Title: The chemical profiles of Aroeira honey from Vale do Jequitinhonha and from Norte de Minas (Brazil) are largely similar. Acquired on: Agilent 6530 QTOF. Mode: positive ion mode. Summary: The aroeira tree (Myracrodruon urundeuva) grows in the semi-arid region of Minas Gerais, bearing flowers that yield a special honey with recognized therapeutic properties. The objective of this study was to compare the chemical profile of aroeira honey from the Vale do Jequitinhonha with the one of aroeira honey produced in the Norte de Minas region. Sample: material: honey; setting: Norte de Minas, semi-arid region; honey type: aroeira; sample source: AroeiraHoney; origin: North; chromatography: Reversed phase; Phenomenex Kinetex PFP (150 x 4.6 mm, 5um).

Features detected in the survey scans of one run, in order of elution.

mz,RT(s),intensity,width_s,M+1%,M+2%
177.020,639,2.0e3,4,-,-
363.120,639,1.9e3,5,-,-
371.080,639,1.8e3,3,-,-
110.070,639,1.6e3,7,-,-
401.105,639,1.3e3,3,-,-
266.994,639,1.2e3,2,-,-
427.111,639,1.0e3,4,-,-
371.124,640,2.0e3,4,-,-
256.966,640,1.7e3,3,-,-
302.993,640,1.2e3,3,-,-
236.048,640,1.1e3,4,-,-
106.041,640,1.1e3,5,-,-
517.223,640,2.6e3,5,32,-
210.124,640,1.5e3,7,-,-
201.121,640,1.3e3,11,-,-
150.125,640,1.2e3,20,-,-
443.798,640,1.1e3,4,-,-
460.272,640,1.0e3,5,-,-
356.175,641,2.1e3,8,-,-
345.154,641,1.7e3,7,-,-
151.110,641,1.3e3,15,-,-
429.241,641,1.0e3,10,-,-
394.301,641,1.0e3,8,-,-
327.144,641,1.5e3,5,-,-
391.279,641,1.4e3,5,-,-
306.182,641,1.3e3,4,-,-
335.097,642,2.4e3,4,-,-
232.132,643,2.6e3,60,-,-
144.101,643,1.4e3,22,-,-
167.065,643,1.4e3,4,-,-
335.148,643,1.1e3,6,-,-
271.085,643,1.3e3,7,-,-
353.149,643,1.1e3,4,-,-
135.043,644,4.4e3,6,-,-
324.134,644,1.8e3,5,-,-
155.105,644,1.1e3,2,-,-
533.220,644,1.0e3,4,-,-
312.140,644,1.0e3,4,-,-
263.088,644,2.3e3,5,-,-
383.123,644,2.1e3,5,-,-
